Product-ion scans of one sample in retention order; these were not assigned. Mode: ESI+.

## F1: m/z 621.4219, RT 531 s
621.416	100
619.408	26
618.891	11
617.832	13
534.885	13
497.222	12
455.188	12
311.296	11
283.122	11
242.967	14
227.775	16
226.167	13
147.118	11
139.071	11

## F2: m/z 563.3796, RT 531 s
563.374	100
561.406	19
560.471	11
488.320	9
444.327	9
440.133	11
357.146	13
350.110	9
288.925	12
279.154	10
271.141	10
229.982	10
158.965	10
133.051	11

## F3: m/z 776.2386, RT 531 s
371.105	29
359.030	28
357.067	56
356.067	32
355.065	95
343.002	28
341.012	45
300.066	32
299.061	100
285.006	32
281.050	51
266.994	33
225.043	27
223.063	34

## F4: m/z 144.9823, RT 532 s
133.957	78
132.063	32
131.959	61
131.071	40
121.961	100
118.057	31
105.953	31
103.956	79
90.880	25

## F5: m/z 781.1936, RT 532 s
781.187	100
751.504	8
709.451	9
429.099	8
357.064	16
355.067	25
341.012	9
300.063	12
299.059	17
282.044	12
267.994	16
225.059	13
225.038	11
122.095	21

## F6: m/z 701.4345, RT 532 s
701.432	100
699.524	15
699.482	18
698.425	10
683.420	13
671.392	14
646.365	20
645.373	29
529.270	12
294.135	11
226.952	16
188.075	11
169.974	10
117.094	13

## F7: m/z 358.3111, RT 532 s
358.309	100
343.280	13
342.278	32
328.251	9
272.214	5
245.174	5
235.988	5
230.147	6
216.135	7
200.055	5
188.143	6
174.094	5
133.079	6
115.059	5

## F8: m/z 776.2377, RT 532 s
430.084	24
429.084	24
372.102	27
357.068	41
356.068	60
355.067	100
299.055	40
285.008	33
283.042	27
282.052	40
281.052	29
223.063	31
207.029	30
147.060	25

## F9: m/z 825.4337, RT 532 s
823.550	15
370.136	13
369.130	60
368.135	33
367.130	80
322.266	7
300.072	73
299.080	21
298.075	100
264.072	8
218.011	11
162.109	7
161.114	6
112.114	12

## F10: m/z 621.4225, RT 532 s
619.393	100
618.425	29
581.472	28
561.360	29
526.407	27
509.390	31
374.393	27
358.296	28
311.299	28
291.084	27
233.074	25
163.083	27
107.969	29
94.061	28

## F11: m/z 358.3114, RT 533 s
358.310	100
343.722	6
343.282	15
342.275	32
328.255	6
268.209	5
262.187	5
258.185	6
245.103	6
242.146	6
232.168	7
231.157	6
230.150	13
202.118	7

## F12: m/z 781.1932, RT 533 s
781.185	100
779.567	16
538.098	16
361.019	21
356.079	36
299.054	29
283.030	17
282.053	20
225.038	16
207.028	22
151.971	15
139.071	15
122.096	58
116.107	16

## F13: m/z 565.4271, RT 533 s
565.426	23
563.373	100
522.369	12
507.397	11
499.448	10
429.290	10
404.278	12
347.192	10
316.136	11
267.226	13
186.115	11
184.884	10
162.101	14
143.156	11

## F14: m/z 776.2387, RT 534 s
773.499	36
429.085	50
359.027	42
356.072	46
355.069	71
341.016	64
299.059	100
287.000	28
285.011	48
283.051	27
281.056	44
266.997	30
223.060	47
222.094	34

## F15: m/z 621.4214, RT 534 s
621.416	100
619.407	26
608.851	14
570.860	15
399.140	14
390.243	15
340.365	24
324.833	14
226.080	14
216.172	14
184.890	18
136.110	25
120.057	14
94.063	14

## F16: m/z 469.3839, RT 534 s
467.810	65
467.408	70
451.243	64
435.338	95
395.462	74
379.447	86
339.191	80
278.090	59
212.140	61
175.170	64
129.991	100
129.068	66
110.103	59
102.092	78

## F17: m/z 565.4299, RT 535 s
563.375	100
562.861	16
543.402	17
533.344	18
523.397	16
491.160	16
467.801	15
397.313	16
370.214	18
231.185	14
228.159	16
226.954	28
207.900	15
137.134	17

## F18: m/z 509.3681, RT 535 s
509.371	100
507.331	97
506.327	86
493.563	73
489.367	71
421.200	73
369.227	74
336.809	76
317.213	74
315.817	71
251.817	71
192.181	71
173.135	92
157.070	76

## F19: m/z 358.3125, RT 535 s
356.300	59
355.358	39
343.335	49
343.280	71
342.271	100
341.184	40
290.154	44
258.186	43
255.125	40
248.091	43
236.058	43
213.008	46
174.128	57
163.149	58

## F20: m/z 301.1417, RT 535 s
299.208	53
282.115	57
272.155	59
242.193	56
238.969	47
212.237	100
204.172	51
192.198	47
184.887	58
182.091	51
172.117	49
132.082	46
131.063	49
90.057	47

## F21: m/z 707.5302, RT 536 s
705.513	7
705.464	10
670.442	9
669.450	9
587.429	7
531.382	11
530.370	15
476.309	7
475.318	9
474.308	18
418.250	7
123.097	19
122.096	100
96.983	6

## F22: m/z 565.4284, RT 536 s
565.424	58
563.542	25
563.374	100
562.387	21
535.346	17
523.394	20
334.235	18
258.133	16
226.950	16
206.142	17
158.962	47
133.097	15
120.988	15
114.088	17

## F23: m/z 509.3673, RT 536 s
509.372	62
507.329	100
506.331	45
487.134	59
469.330	48
468.987	46
379.777	53
373.043	53
306.208	44
253.184	57
229.922	54
220.164	51
177.056	45
128.949	55

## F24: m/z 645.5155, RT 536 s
642.429	5
641.927	4
609.424	16
608.417	100
607.361	5
606.355	4
591.390	6
535.332	6
479.269	5
474.311	9
410.268	4
396.992	4
267.093	5
242.955	6

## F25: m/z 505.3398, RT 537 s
505.334	100
503.420	30
503.334	20
486.549	16
421.221	15
349.273	18
337.284	20
278.227	15
237.188	18
232.091	16
184.888	16
167.009	15
130.161	19
107.960	16

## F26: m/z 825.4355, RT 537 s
371.127	5
370.133	5
369.131	24
368.136	17
367.132	58
302.070	6
301.076	7
300.071	47
299.078	21
298.074	100
242.187	3
220.010	6
218.011	4
112.111	5

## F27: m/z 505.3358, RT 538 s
505.336	100
503.425	41
466.323	22
454.285	20
429.274	19
301.206	19
234.148	19
184.891	27
170.078	20
147.118	17
144.044	18
128.064	18
109.097	19
95.086	19

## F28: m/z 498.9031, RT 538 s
497.325	33
496.830	22
496.322	20
483.438	20
455.335	30
373.116	21
344.180	20
259.090	26
227.207	21
226.946	38
184.882	22
158.965	100
123.117	23
109.097	23

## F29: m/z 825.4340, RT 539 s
371.129	11
370.135	9
369.130	54
368.136	13
367.131	70
302.068	8
301.074	13
300.071	58
299.077	23
298.075	100
298.008	5
220.007	11
218.011	13
112.113	13

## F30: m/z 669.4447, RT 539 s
669.442	100
667.448	18
667.190	9
666.867	7
666.774	8
666.527	7
636.876	7
631.517	7
540.331	9
469.336	8
265.962	7
242.921	7
226.950	23
223.053	7

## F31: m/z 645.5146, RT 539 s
638.751	3
609.412	24
608.418	100
591.402	5
537.341	3
535.328	12
527.321	3
497.347	3
480.267	5
479.251	7
439.170	3
419.323	3
393.743	3
240.959	4

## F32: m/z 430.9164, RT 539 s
429.319	100
428.393	30
386.212	25
312.287	25
293.194	25
187.072	30
184.884	36
158.962	50
150.090	29
112.873	28
102.850	25
100.995	29
97.099	33
49.035	32

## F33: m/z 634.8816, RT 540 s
632.436	70
631.453	46
475.316	44
474.318	67
418.240	71
283.267	43
265.978	43
230.097	47
226.948	100
194.922	46
186.085	42
181.201	46
158.961	76
90.993	47

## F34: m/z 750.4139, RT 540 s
713.376	6
712.379	20
711.378	53
710.381	49
709.378	100
696.338	6
695.342	18
694.354	14
693.347	25
653.315	6
521.227	6
487.187	7
315.053	6
158.954	5

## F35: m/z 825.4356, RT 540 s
823.507	4
371.132	4
370.131	9
369.129	38
368.132	17
367.133	68
301.075	8
300.071	47
299.078	14
298.074	100
226.950	5
218.011	5
158.979	4
112.110	6

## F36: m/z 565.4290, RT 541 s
565.421	100
563.374	100
562.412	17
517.268	11
431.255	10
430.439	11
412.039	12
375.218	12
227.955	11
226.948	64
158.963	26
157.125	11
139.071	12
107.871	10

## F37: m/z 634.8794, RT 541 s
632.879	22
631.322	20
593.473	20
565.424	20
548.094	22
488.311	19
465.342	21
454.098	20
418.253	23
275.118	19
226.950	100
201.157	22
158.962	50
122.091	21

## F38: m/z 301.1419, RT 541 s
299.212	27
299.143	25
256.179	32
255.196	27
212.234	100
204.172	27
202.149	30
198.127	36
196.111	28
185.132	72
171.101	30
168.078	30
138.096	30
91.056	33

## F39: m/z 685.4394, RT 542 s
685.432	100
683.540	8
683.420	12
682.438	7
583.907	6
548.733	7
459.298	8
419.845	6
319.212	6
298.913	9
243.116	6
221.963	6
204.132	7
191.062	7

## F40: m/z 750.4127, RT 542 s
713.381	4
712.380	20
711.376	56
710.379	32
709.378	100
696.331	5
695.345	9
694.354	8
693.351	17
631.420	4
489.168	6
487.174	4
447.147	4
189.166	5

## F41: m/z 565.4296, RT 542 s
565.429	71
563.379	100
525.406	23
523.329	18
521.423	18
521.383	15
497.440	16
281.286	18
235.203	16
226.950	34
211.150	15
210.050	17
158.960	88
86.919	16

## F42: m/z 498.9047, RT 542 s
497.392	38
497.381	33
496.317	65
495.435	33
457.354	66
226.951	45
194.098	25
163.941	27
161.127	27
158.965	100
127.057	33
123.940	27
111.896	28
97.099	29

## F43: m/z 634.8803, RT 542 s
593.464	19
591.550	19
571.336	20
564.179	19
475.313	18
412.771	20
391.191	23
343.855	22
331.149	18
226.950	100
186.893	18
158.963	36
129.983	19
90.973	21

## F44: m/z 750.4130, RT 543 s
712.382	14
711.376	47
710.381	49
709.379	100
696.346	5
695.349	12
694.358	8
693.344	19
654.303	6
387.191	5
333.057	6
226.950	7
158.963	6
134.998	7

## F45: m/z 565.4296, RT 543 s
565.423	57
563.372	100
562.404	24
548.522	14
544.391	16
533.422	14
526.423	19
523.398	14
480.805	17
226.951	33
224.151	14
158.961	35
145.010	24
121.097	16

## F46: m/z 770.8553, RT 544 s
512.003	19
430.912	20
380.230	20
362.912	29
265.987	17
243.944	23
227.952	25
226.948	100
163.104	17
158.966	25
124.099	19
122.097	45
119.086	23
108.080	19

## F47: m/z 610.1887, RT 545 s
608.417	100
400.989	35
355.068	46
299.065	45
286.007	53
285.009	86
282.049	32
281.050	79
267.997	41
266.998	35
239.087	35
225.044	51
149.043	33
147.062	69

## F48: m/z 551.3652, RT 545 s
548.350	58
509.368	94
471.974	76
435.349	59
339.136	64
335.222	69
314.193	59
298.369	100
298.334	64
281.877	62
251.034	64
143.056	60
129.981	59
125.128	64

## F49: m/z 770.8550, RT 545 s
768.806	24
541.270	22
471.364	19
406.783	20
362.929	23
340.347	21
233.107	22
226.949	100
218.152	18
158.964	35
123.083	20
122.093	34
116.080	22
73.003	21

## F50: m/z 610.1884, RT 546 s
608.419	54
400.988	53
356.069	59
355.070	70
299.057	51
286.999	28
285.004	46
281.053	59
266.997	100
225.043	30
221.080	62
207.030	32
149.045	68
147.066	74

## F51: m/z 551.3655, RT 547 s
551.371	54
549.408	91
549.330	49
528.941	46
511.422	46
511.393	100
485.312	52
433.354	48
362.857	46
301.790	50
298.349	57
247.954	45
124.044	44
109.097	44

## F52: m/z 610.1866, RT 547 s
567.429	28
418.992	27
400.981	60
373.066	31
356.065	46
355.070	100
344.969	31
326.956	26
301.062	32
299.060	26
285.000	64
281.048	42
239.091	35
222.086	30

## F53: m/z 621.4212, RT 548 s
621.422	100
607.408	18
582.480	22
566.334	23
510.270	29
400.159	18
399.168	20
340.343	31
339.140	19
242.961	24
226.952	25
188.122	18
147.077	19
121.109	19

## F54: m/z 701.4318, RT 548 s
701.436	100
699.559	51
645.352	80
589.303	50
246.145	41
244.129	39
243.135	43
230.122	46
226.950	53
212.112	41
169.096	54
158.963	67
69.027	40
49.018	48

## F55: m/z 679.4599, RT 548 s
679.454	100
663.460	35
607.385	66
568.329	28
567.326	25
552.344	27
551.322	71
495.267	70
439.249	36
439.200	41
432.815	24
383.137	53
301.859	24
95.085	25

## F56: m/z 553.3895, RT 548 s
553.397	82
551.636	76
551.419	55
551.367	96
551.337	50
550.622	100
526.394	51
511.393	62
510.385	41
435.316	47
296.169	48
243.123	42
155.113	44
146.024	41

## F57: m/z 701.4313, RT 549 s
701.426	100
699.862	25
699.422	23
566.650	22
525.494	25
525.330	25
415.334	23
327.083	24
272.069	26
226.946	38
158.963	46
158.921	22
156.985	23
117.092	24

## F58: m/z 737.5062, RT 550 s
737.505	100
735.553	17
735.466	24
733.471	22
700.378	28
563.394	20
488.865	19
481.224	21
432.852	17
300.090	21
279.184	21
268.842	19
174.065	20
122.092	17

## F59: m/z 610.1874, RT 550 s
418.998	47
410.408	33
356.076	50
355.067	62
346.981	46
299.064	100
285.013	52
226.967	36
223.089	44
222.082	40
167.056	35
158.955	44
149.045	72
131.086	44

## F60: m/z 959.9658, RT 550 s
790.519	40
716.530	40
633.289	39
548.741	50
522.428	39
437.844	47
381.905	38
356.823	42
352.904	43
333.947	59
302.139	44
280.886	45
226.947	100
129.981	38

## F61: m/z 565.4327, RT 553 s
563.863	30
563.372	100
562.398	28
550.524	27
511.823	28
259.820	26
242.090	25
229.134	27
221.110	25
221.081	25
191.178	27
161.135	29
158.962	29
143.087	28

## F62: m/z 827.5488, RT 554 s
754.512	30
753.488	48
714.430	30
491.690	45
465.759	34
417.389	41
300.071	36
299.074	33
298.875	30
298.075	100
298.029	38
218.016	36
158.969	38
117.088	31

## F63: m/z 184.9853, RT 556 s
170.094	43
168.008	55
166.063	44
158.959	47
150.100	54
141.066	49
130.942	45
128.048	48
126.962	93
125.890	53
116.969	100
101.946	48
98.961	62
74.948	52

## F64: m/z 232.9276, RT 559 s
187.922	29
186.935	35
176.939	28
158.911	27
157.922	34
154.949	29
148.104	27
147.101	29
143.948	33
140.917	100
138.031	26
132.079	29
110.057	34
108.964	28

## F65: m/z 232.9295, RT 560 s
222.943	37
209.880	45
201.025	33
190.947	44
186.977	58
176.934	100
170.925	54
158.925	48
140.913	74
132.920	45
132.075	35
130.911	40
97.062	37
95.021	53

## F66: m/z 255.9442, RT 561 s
240.131	56
220.868	49
212.114	48
176.938	58
169.021	49
168.090	49
165.888	51
159.014	56
155.880	68
154.897	49
144.998	54
140.917	100
127.902	51
103.896	48

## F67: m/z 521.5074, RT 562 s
490.301	58
479.763	57
477.308	57
437.132	52
431.752	63
420.808	58
395.479	63
372.820	58
339.969	50
250.943	51
214.916	100
197.977	51
170.931	50
160.885	53

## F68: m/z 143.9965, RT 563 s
131.965	26
121.964	100
103.958	47
101.950	30

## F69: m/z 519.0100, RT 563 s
498.328	36
491.200	37
473.653	33
459.389	34
446.302	38
416.825	41
389.167	30
368.356	34
327.368	42
323.830	37
312.294	41
295.810	34
247.928	33
214.922	100

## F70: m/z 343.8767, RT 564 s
322.864	42
301.209	40
290.887	65
290.199	49
246.895	47
217.867	43
214.918	41
202.101	40
192.888	40
170.923	45
145.045	81
143.090	65
140.922	52
123.117	100

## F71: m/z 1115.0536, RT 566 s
850.367	8
847.647	8
827.211	13
797.408	14
768.366	9
730.424	9
619.977	11
197.024	10
196.034	36
195.035	10
194.034	100
186.811	9
96.925	9
60.023	11

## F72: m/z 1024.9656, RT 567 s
1003.970	34
1001.945	100
921.985	30
909.003	34
872.589	36
855.977	30
848.569	33
830.317	28
809.645	46
782.566	27
761.913	46
730.150	50
457.847	32
160.096	31

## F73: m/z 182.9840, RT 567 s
169.073	26
160.910	20
155.059	22
141.999	26
128.938	23
118.941	31
113.964	24
112.951	22
101.954	18
99.932	26
98.959	22
97.967	100
95.967	33
84.934	13

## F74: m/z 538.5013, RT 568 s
451.764	89
451.480	83
446.807	98
439.458	100
422.259	91
395.970	83
394.806	87
371.767	83
368.967	85
344.908	100
309.273	85
264.846	85
242.292	83
96.021	87

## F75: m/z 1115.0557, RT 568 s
922.044	20
808.303	24
541.322	13
206.025	13
204.044	22
197.036	21
196.032	57
194.033	100
183.847	13
182.863	14
164.970	14
130.959	14
123.962	17
107.967	18

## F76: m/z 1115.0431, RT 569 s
870.732	11
856.582	11
762.990	16
641.178	9
589.664	11
568.737	11
481.814	11
202.014	11
196.029	55
195.994	12
195.040	10
194.035	100
117.084	9
74.951	10

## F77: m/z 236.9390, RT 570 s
228.893	47
220.903	45
198.914	46
192.874	47
188.884	50
183.917	47
178.904	53
168.921	100
167.918	51
160.907	72
120.945	50
118.915	45
96.938	46
52.895	61

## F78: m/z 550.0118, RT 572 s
440.325	82
419.812	62
410.783	65
408.773	63
383.751	75
381.827	70
342.830	63
337.942	72
322.871	73
250.930	66
119.956	77
115.955	100
113.960	72
107.100	66

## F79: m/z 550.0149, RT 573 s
509.858	68
482.767	80
454.938	98
438.840	62
414.799	79
402.771	77
316.394	95
261.005	71
227.976	61
202.110	68
156.888	65
132.173	79
117.958	82
115.960	100

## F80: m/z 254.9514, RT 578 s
234.748	41
227.132	41
222.186	36
216.939	36
195.042	39
194.018	37
186.941	39
183.910	55
178.968	33
177.907	33
169.915	38
168.923	100
158.911	50
121.102	44

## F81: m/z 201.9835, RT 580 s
185.928	37
177.915	34
158.911	32
156.963	23
138.923	35
132.945	34
132.902	29
131.972	25
128.949	65
121.883	45
118.976	37
115.984	21
101.950	100
98.941	38

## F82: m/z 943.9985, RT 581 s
943.999	100
922.015	38
827.525	38
800.833	33
771.679	36
670.660	36
622.799	50
578.767	30
562.620	35
540.085	38
533.656	34
434.751	67
175.990	31
110.072	37

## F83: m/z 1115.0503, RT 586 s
955.581	13
898.202	16
849.635	14
845.445	13
737.519	14
525.900	13
503.947	12
465.978	14
196.030	49
195.040	16
194.034	100
192.018	12
177.005	16
138.996	13

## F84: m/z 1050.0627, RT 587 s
932.963	18
923.491	19
922.974	23
840.567	20
762.423	28
594.414	21
576.657	22
561.997	17
543.991	29
541.775	24
484.754	29
133.980	17
129.051	100
114.101	24

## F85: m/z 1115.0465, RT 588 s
948.665	34
922.022	17
918.671	22
309.374	24
285.091	17
206.023	19
196.030	49
195.037	42
194.032	100
192.195	18
136.082	18
124.867	22
114.105	29
102.108	18

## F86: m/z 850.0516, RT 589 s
807.989	100
755.700	20
730.230	31
704.894	19
676.022	23
657.697	32
641.696	32
639.787	23
359.935	22
324.884	19
317.954	21
267.011	21
222.996	20
155.967	27

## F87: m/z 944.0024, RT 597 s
943.990	100
941.133	16
739.104	18
720.248	20
694.317	17
693.683	21
664.683	23
661.592	22
586.771	22
507.487	27
454.911	23
225.094	19
136.057	17
81.891	20

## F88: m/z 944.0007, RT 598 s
922.004	68
842.947	80
770.672	52
751.935	75
707.645	54
686.603	52
677.975	48
677.227	80
661.720	88
599.618	48
569.866	71
455.885	66
451.514	80
133.987	100

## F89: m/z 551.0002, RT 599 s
545.962	91
493.134	60
471.986	63
465.999	72
422.299	72
354.870	72
299.921	60
244.916	66
236.952	85
176.976	69
133.966	62
131.972	69
117.951	65
115.965	100

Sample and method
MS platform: maXis
Preparation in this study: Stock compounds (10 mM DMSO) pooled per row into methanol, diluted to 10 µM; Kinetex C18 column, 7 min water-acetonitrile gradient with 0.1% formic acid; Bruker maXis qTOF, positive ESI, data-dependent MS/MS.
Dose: 10 µM
Extract: methanol
Run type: standard
Study: NIH Pharmacologically Active Library
MassIVE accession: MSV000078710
